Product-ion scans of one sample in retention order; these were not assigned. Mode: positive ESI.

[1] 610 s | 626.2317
m=566.2678;h=1.00
m=328.0194;h=0.38
m=567.2710;h=0.30
m=329.0385;h=0.12
m=564.2312;h=0.09
m=568.2875;h=0.09
m=565.2756;h=0.07
m=584.2053;h=0.07
m=349.0820;h=0.06
m=282.0106;h=0.06

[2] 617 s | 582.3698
m=522.2688;h=1.00
m=523.2990;h=0.39
m=270.0615;h=0.13
m=524.2875;h=0.09
m=469.1608;h=0.08
m=509.1759;h=0.05
m=270.9945;h=0.04
m=563.3015;h=0.04
m=331.1557;h=0.03

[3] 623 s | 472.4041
m=216.1209;h=1.00
m=454.3116;h=0.35
m=198.1092;h=0.23
m=300.2213;h=0.14
m=455.3135;h=0.13
m=217.0835;h=0.10
m=453.1180;h=0.08
m=436.3907;h=0.07
m=199.0681;h=0.07
m=301.3256;h=0.06

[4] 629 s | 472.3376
m=236.1163;h=1.00
m=235.1282;h=0.80
m=237.1270;h=0.38
m=454.3002;h=0.23
m=426.2374;h=0.12
m=453.2631;h=0.11
m=216.1521;h=0.11
m=452.2557;h=0.10
m=302.1171;h=0.08
m=208.0665;h=0.07

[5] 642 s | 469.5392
m=235.1015;h=1.00
m=301.1386;h=0.45
m=425.2026;h=0.36
m=283.1102;h=0.32
m=225.1417;h=0.17
m=236.0976;h=0.15
m=169.0642;h=0.13
m=393.2203;h=0.13
m=302.2062;h=0.13
m=269.1562;h=0.11

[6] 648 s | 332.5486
m=240.2600;h=1.00
m=314.2417;h=0.21
m=241.2429;h=0.19
m=315.2344;h=0.07
m=313.2316;h=0.04

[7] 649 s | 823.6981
m=623.2295;h=1.00
m=769.2826;h=0.57
m=569.1683;h=0.47
m=751.2940;h=0.44
m=477.2068;h=0.35
m=423.1857;h=0.33
m=677.2443;h=0.28
m=624.2539;h=0.27
m=770.2753;h=0.21
m=752.2649;h=0.21

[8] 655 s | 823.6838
m=623.2358;h=1.00
m=769.2982;h=0.54
m=569.2568;h=0.45
m=803.3553;h=0.42
m=804.4373;h=0.39
m=677.4111;h=0.33
m=751.3369;h=0.30
m=477.2198;h=0.28
m=423.1570;h=0.26
m=805.4599;h=0.25

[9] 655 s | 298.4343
m=279.1808;h=1.00
m=280.1516;h=0.28
m=183.0894;h=0.17
m=261.1939;h=0.13
m=268.2332;h=0.12
m=243.2216;h=0.08
m=184.0670;h=0.07
m=173.2029;h=0.07
m=157.0533;h=0.05
m=223.1754;h=0.04

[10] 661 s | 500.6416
m=482.3705;h=1.00
m=483.3480;h=0.32
m=236.0842;h=0.10
m=484.3611;h=0.05

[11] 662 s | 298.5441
m=282.2990;h=1.00
m=279.1625;h=0.81
m=285.7717;h=0.39
m=253.1846;h=0.12
m=262.1157;h=0.11
m=203.0219;h=0.10
m=219.9903;h=0.08
m=223.0215;h=0.07
m=235.1140;h=0.04

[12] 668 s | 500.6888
m=482.3533;h=1.00
m=483.3112;h=0.29
m=236.1403;h=0.11
m=485.2652;h=0.10
m=481.3365;h=0.09
m=484.3251;h=0.09
m=439.2156;h=0.04
m=440.2332;h=0.04
m=469.2852;h=0.03
m=491.1957;h=0.03

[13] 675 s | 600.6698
m=546.4724;h=1.00
m=564.4307;h=0.84
m=582.4600;h=0.73
m=565.4917;h=0.43
m=547.4886;h=0.39
m=583.5125;h=0.22
m=548.4806;h=0.10
m=582.9763;h=0.09
m=581.3975;h=0.08
m=566.4343;h=0.06

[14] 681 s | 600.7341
m=583.3611;h=1.00
m=582.4696;h=0.97
m=564.4866;h=0.85
m=546.4742;h=0.83
m=547.4746;h=0.39
m=565.4908;h=0.34
m=581.4632;h=0.21
m=563.5422;h=0.18
m=584.3421;h=0.14
m=541.2853;h=0.11

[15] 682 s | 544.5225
m=377.3418;h=1.00
m=393.2609;h=0.29
m=378.2722;h=0.28
m=411.2895;h=0.14
m=175.1051;h=0.07
m=526.1428;h=0.07
m=349.2115;h=0.06
m=233.2144;h=0.06
m=195.1424;h=0.06
m=269.1074;h=0.06

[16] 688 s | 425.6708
m=365.1737;h=1.00
m=366.1335;h=0.19
m=281.0804;h=0.10
m=409.3028;h=0.04
m=369.1047;h=0.04
m=367.2036;h=0.04
m=407.2723;h=0.03

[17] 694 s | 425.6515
m=365.1579;h=1.00
m=366.1606;h=0.27
m=407.2914;h=0.23
m=408.2904;h=0.08
m=281.0904;h=0.07
m=409.2800;h=0.06
m=389.2361;h=0.04
m=367.2588;h=0.04
m=207.0801;h=0.03
m=309.1441;h=0.03

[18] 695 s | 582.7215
m=546.4725;h=1.00
m=547.4774;h=0.51
m=564.4355;h=0.49
m=565.4094;h=0.19
m=548.4539;h=0.12
m=563.4788;h=0.11
m=566.4332;h=0.03

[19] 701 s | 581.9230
m=562.4956;h=1.00
m=563.4152;h=0.45
m=564.4520;h=0.11
m=534.5195;h=0.10
m=546.4646;h=0.05
m=535.4850;h=0.04

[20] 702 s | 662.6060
m=549.2299;h=1.00
m=336.1392;h=0.86
m=449.2086;h=0.24
m=550.2422;h=0.24
m=337.1380;h=0.14
m=218.0602;h=0.09
m=354.1212;h=0.09
m=551.2743;h=0.06
m=450.2304;h=0.05

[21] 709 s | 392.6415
m=172.1336;h=1.00
m=174.0759;h=0.43
m=159.1224;h=0.42
m=120.0814;h=0.40
m=173.1002;h=0.40
m=252.1103;h=0.37
m=161.1299;h=0.36
m=186.1748;h=0.30
m=249.0834;h=0.29
m=363.2699;h=0.28

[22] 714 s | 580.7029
m=562.4272;h=1.00
m=563.4141;h=0.35
m=546.4928;h=0.26
m=564.3962;h=0.13
m=534.4821;h=0.11
m=561.3834;h=0.10
m=464.2842;h=0.08
m=533.4324;h=0.08
m=551.4175;h=0.05
m=552.4086;h=0.04

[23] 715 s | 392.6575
m=373.2375;h=1.00
m=374.2864;h=0.57
m=267.1087;h=0.56
m=172.0285;h=0.29
m=348.2160;h=0.29
m=375.1424;h=0.27
m=322.1964;h=0.24
m=249.1728;h=0.24
m=159.0996;h=0.24
m=265.1184;h=0.23

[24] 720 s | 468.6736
m=368.3623;h=1.00
m=369.3764;h=0.29
m=311.2919;h=0.26
m=328.2893;h=0.12
m=312.3001;h=0.06
m=370.3787;h=0.04

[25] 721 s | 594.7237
m=576.4598;h=1.00
m=577.4448;h=0.39
m=548.5139;h=0.36
m=549.5292;h=0.19
m=566.4907;h=0.16
m=578.4819;h=0.10
m=550.5094;h=0.07
m=567.5486;h=0.04
m=575.3159;h=0.03

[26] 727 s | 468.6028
m=368.3705;h=1.00
m=311.3055;h=0.35
m=369.3665;h=0.29
m=408.2829;h=0.13
m=312.2885;h=0.11
m=328.3442;h=0.10
m=425.1788;h=0.08
m=450.3526;h=0.08
m=409.2980;h=0.07
m=451.1311;h=0.06

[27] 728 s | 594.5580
m=576.4643;h=1.00
m=577.4333;h=0.36
m=548.4517;h=0.35
m=549.4312;h=0.18
m=578.4409;h=0.15
m=575.3501;h=0.15
m=560.4021;h=0.12
m=533.4003;h=0.12
m=566.4694;h=0.11
m=565.3774;h=0.06

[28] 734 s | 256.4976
m=116.1473;h=1.00
m=237.2570;h=0.61
m=111.0731;h=0.59
m=200.0578;h=0.55
m=158.1765;h=0.45
m=135.1049;h=0.38
m=186.1617;h=0.38
m=214.0759;h=0.37
m=238.1273;h=0.32
m=124.0218;h=0.30

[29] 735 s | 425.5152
m=407.2370;h=1.00
m=391.2812;h=0.39
m=408.2768;h=0.35
m=365.1938;h=0.28
m=393.1783;h=0.23
m=283.1598;h=0.20
m=406.3452;h=0.20
m=240.2327;h=0.16
m=409.2066;h=0.12
m=299.0987;h=0.12

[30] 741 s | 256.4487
m=237.1558;h=1.00
m=219.1968;h=0.55
m=102.0740;h=0.40
m=238.2049;h=0.27
m=116.1475;h=0.22
m=183.0093;h=0.20
m=171.0554;h=0.16
m=172.1416;h=0.15
m=149.0859;h=0.15
m=213.1176;h=0.11

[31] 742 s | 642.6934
m=624.4257;h=1.00
m=546.4938;h=0.87
m=564.4937;h=0.61
m=547.4504;h=0.45
m=606.4521;h=0.40
m=625.4227;h=0.31
m=565.4650;h=0.28
m=597.2523;h=0.14
m=607.4845;h=0.13
m=582.5294;h=0.13

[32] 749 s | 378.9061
m=293.2150;h=1.00
m=171.0390;h=0.63
m=159.0511;h=0.63
m=157.0973;h=0.58
m=253.1595;h=0.43
m=251.1247;h=0.36
m=283.2016;h=0.28
m=252.1803;h=0.23
m=197.0649;h=0.22
m=309.1826;h=0.22

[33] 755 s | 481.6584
m=355.1807;h=1.00
m=453.3082;h=0.55
m=356.2051;h=0.29
m=357.1628;h=0.04
m=464.3162;h=0.03

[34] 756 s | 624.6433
m=546.5170;h=1.00
m=547.4908;h=0.44
m=606.3975;h=0.31
m=564.4197;h=0.16
m=548.5135;h=0.11
m=607.4657;h=0.10
m=565.4968;h=0.06
m=596.4351;h=0.05

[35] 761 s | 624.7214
m=546.4714;h=1.00
m=547.4584;h=0.38
m=606.4309;h=0.31
m=564.4235;h=0.15
m=563.4516;h=0.12
m=548.4610;h=0.08
m=607.4431;h=0.08
m=578.5198;h=0.05
m=596.5323;h=0.04
m=608.5262;h=0.04

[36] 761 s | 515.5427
m=395.3102;h=1.00
m=350.2338;h=0.41
m=435.2797;h=0.30
m=396.3093;h=0.17
m=436.2659;h=0.10
m=350.7260;h=0.08
m=258.1360;h=0.06
m=347.2189;h=0.05
m=351.2013;h=0.04
m=468.4252;h=0.04

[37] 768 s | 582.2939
m=302.0434;h=1.00
m=564.4146;h=0.59
m=271.0057;h=0.46
m=562.3925;h=0.35
m=214.0007;h=0.32
m=563.5281;h=0.29
m=457.2758;h=0.24
m=562.5571;h=0.23
m=546.4714;h=0.19
m=280.2280;h=0.17

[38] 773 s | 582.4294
m=564.4163;h=1.00
m=562.4114;h=0.79
m=563.3718;h=0.60
m=566.3831;h=0.59
m=565.4618;h=0.43
m=522.2404;h=0.36
m=548.5012;h=0.33
m=521.2928;h=0.28
m=546.4372;h=0.26
m=326.2145;h=0.23

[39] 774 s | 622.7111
m=562.4400;h=1.00
m=604.5060;h=0.97
m=563.4538;h=0.44
m=576.5449;h=0.33
m=605.4580;h=0.30
m=546.4513;h=0.29
m=594.5120;h=0.21
m=577.6029;h=0.17
m=606.4211;h=0.13
m=534.5416;h=0.09

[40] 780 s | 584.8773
m=566.4681;h=1.00
m=548.4758;h=0.48
m=567.4844;h=0.40
m=549.5027;h=0.28
m=308.1862;h=0.26
m=328.2769;h=0.24
m=310.2696;h=0.17
m=568.4857;h=0.11
m=309.2639;h=0.08
m=326.2510;h=0.08

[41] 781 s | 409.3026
m=284.1689;h=1.00
m=285.1370;h=0.82
m=267.1429;h=0.64
m=391.2470;h=0.54
m=283.1539;h=0.31
m=365.2695;h=0.23
m=265.1425;h=0.22
m=249.1460;h=0.21
m=389.2567;h=0.19
m=227.1308;h=0.18

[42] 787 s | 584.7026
m=566.4651;h=1.00
m=565.4166;h=0.40
m=550.4739;h=0.34
m=548.4969;h=0.31
m=526.2764;h=0.28
m=568.4412;h=0.24
m=308.2930;h=0.23
m=328.2111;h=0.23
m=532.5097;h=0.19
m=567.3339;h=0.19

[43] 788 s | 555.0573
m=298.2636;h=1.00
m=536.4802;h=0.24
m=299.2681;h=0.21
m=300.3027;h=0.17
m=282.2749;h=0.14
m=537.5157;h=0.12
m=537.2999;h=0.12
m=518.4579;h=0.09
m=496.1629;h=0.09
m=495.1648;h=0.07

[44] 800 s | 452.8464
m=312.3783;h=1.00
m=392.3052;h=0.65
m=313.3489;h=0.27
m=393.2615;h=0.17
m=310.3456;h=0.07
m=433.2207;h=0.07
m=394.2467;h=0.06
m=413.1088;h=0.06
m=435.2082;h=0.06
m=172.1249;h=0.06

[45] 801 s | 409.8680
m=393.2060;h=1.00
m=391.2177;h=0.48
m=267.1089;h=0.46
m=249.0773;h=0.42
m=125.1112;h=0.34
m=265.0272;h=0.27
m=225.1040;h=0.20
m=191.0768;h=0.18
m=321.1017;h=0.18
m=293.0399;h=0.17

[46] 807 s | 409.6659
m=393.2472;h=1.00
m=267.1361;h=0.96
m=391.2480;h=0.92
m=284.1335;h=0.73
m=265.1315;h=0.48
m=392.2202;h=0.41
m=285.1439;h=0.35
m=249.1283;h=0.33
m=366.2652;h=0.29
m=283.1448;h=0.27

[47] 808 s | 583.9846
m=490.2668;h=1.00
m=564.2485;h=0.64
m=534.2742;h=0.56
m=565.3192;h=0.38
m=533.1753;h=0.29
m=491.2557;h=0.26
m=566.5312;h=0.25
m=535.3362;h=0.22
m=328.2482;h=0.15
m=302.0422;h=0.14

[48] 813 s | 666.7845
m=546.4946;h=1.00
m=606.4376;h=0.53
m=547.4303;h=0.52
m=607.4134;h=0.19
m=548.4908;h=0.11
m=578.4922;h=0.09
m=638.4556;h=0.08
m=639.3741;h=0.06
m=579.5341;h=0.04
m=606.9498;h=0.04

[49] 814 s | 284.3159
m=265.2548;h=1.00
m=247.2433;h=0.46
m=264.1862;h=0.13
m=158.1275;h=0.12
m=266.1893;h=0.11
m=199.1302;h=0.11
m=149.1270;h=0.08
m=214.1337;h=0.08
m=125.1488;h=0.08
m=188.9446;h=0.07

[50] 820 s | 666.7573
m=546.4956;h=1.00
m=606.4596;h=0.84
m=547.4534;h=0.51
m=648.4073;h=0.31
m=588.5742;h=0.24
m=607.4324;h=0.20
m=638.4902;h=0.19
m=589.4884;h=0.13
m=548.4557;h=0.10
m=639.5093;h=0.09

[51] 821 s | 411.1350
m=391.2195;h=1.00
m=267.1562;h=0.46
m=392.2885;h=0.42
m=285.1406;h=0.40
m=393.2854;h=0.39
m=325.1754;h=0.30
m=287.1222;h=0.24
m=394.3495;h=0.16
m=269.1563;h=0.16
m=245.1077;h=0.15

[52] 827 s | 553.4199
m=273.0473;h=1.00
m=534.4026;h=0.39
m=452.3622;h=0.24
m=536.4211;h=0.16
m=535.2482;h=0.11
m=506.4331;h=0.11
m=535.3990;h=0.09
m=508.3773;h=0.09
m=522.4977;h=0.09
m=380.2717;h=0.07

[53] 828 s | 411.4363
m=353.2785;h=1.00
m=269.1641;h=0.63
m=393.3215;h=0.50
m=285.1652;h=0.31
m=354.2430;h=0.27
m=287.1492;h=0.24
m=341.2716;h=0.23
m=229.1353;h=0.22
m=191.0423;h=0.19
m=392.2041;h=0.16

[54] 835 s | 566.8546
m=548.4714;h=1.00
m=549.4982;h=0.35
m=551.3290;h=0.28
m=550.4197;h=0.19
m=387.2076;h=0.13
m=547.3994;h=0.13
m=532.4037;h=0.09
m=508.4207;h=0.07
m=341.2614;h=0.06
m=388.2357;h=0.06

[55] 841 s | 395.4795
m=311.1926;h=1.00
m=377.2793;h=0.91
m=269.1546;h=0.48
m=268.1407;h=0.41
m=293.1747;h=0.36
m=251.1819;h=0.27
m=325.2344;h=0.21
m=378.2993;h=0.21
m=312.1870;h=0.20
m=307.2304;h=0.19

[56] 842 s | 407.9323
m=284.1223;h=1.00
m=257.1154;h=0.30
m=243.1162;h=0.30
m=283.1007;h=0.21
m=267.2076;h=0.12
m=269.0646;h=0.12
m=189.0429;h=0.12
m=282.1236;h=0.12
m=391.3085;h=0.12
m=201.0505;h=0.11

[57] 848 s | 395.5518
m=311.1728;h=1.00
m=377.2520;h=0.79
m=293.1862;h=0.37
m=269.1505;h=0.29
m=251.1595;h=0.27
m=312.2009;h=0.27
m=378.3014;h=0.17
m=325.1984;h=0.16
m=376.2487;h=0.15
m=271.1456;h=0.14

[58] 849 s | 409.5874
m=285.1290;h=1.00
m=339.2114;h=0.30
m=283.1604;h=0.21
m=189.0814;h=0.17
m=286.1448;h=0.17
m=229.1313;h=0.09
m=257.1556;h=0.08
m=391.2495;h=0.08
m=133.1050;h=0.08
m=284.1501;h=0.08

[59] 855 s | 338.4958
m=134.0869;h=1.00
m=267.1661;h=0.57
m=266.1213;h=0.23
m=268.1642;h=0.14
m=106.0790;h=0.11
m=135.0828;h=0.11
m=226.0813;h=0.07
m=170.1296;h=0.06
m=252.1053;h=0.04
m=266.2817;h=0.03

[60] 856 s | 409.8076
m=285.1634;h=1.00
m=339.1143;h=0.36
m=391.2235;h=0.34
m=283.1713;h=0.21
m=286.0959;h=0.18
m=393.2607;h=0.17
m=392.2476;h=0.16
m=284.1038;h=0.15
m=267.1758;h=0.15
m=257.1469;h=0.14

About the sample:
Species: Fungi
Acquired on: amaZon X
Study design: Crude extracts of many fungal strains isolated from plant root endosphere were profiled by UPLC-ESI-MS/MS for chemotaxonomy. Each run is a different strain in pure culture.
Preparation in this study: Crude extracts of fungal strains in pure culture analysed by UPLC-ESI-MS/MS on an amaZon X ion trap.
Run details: material: crude extract of pure fungal culture; setting: root endosphere isolate; method: UPLC-ESI-MS/MS, amaZon X
Dataset: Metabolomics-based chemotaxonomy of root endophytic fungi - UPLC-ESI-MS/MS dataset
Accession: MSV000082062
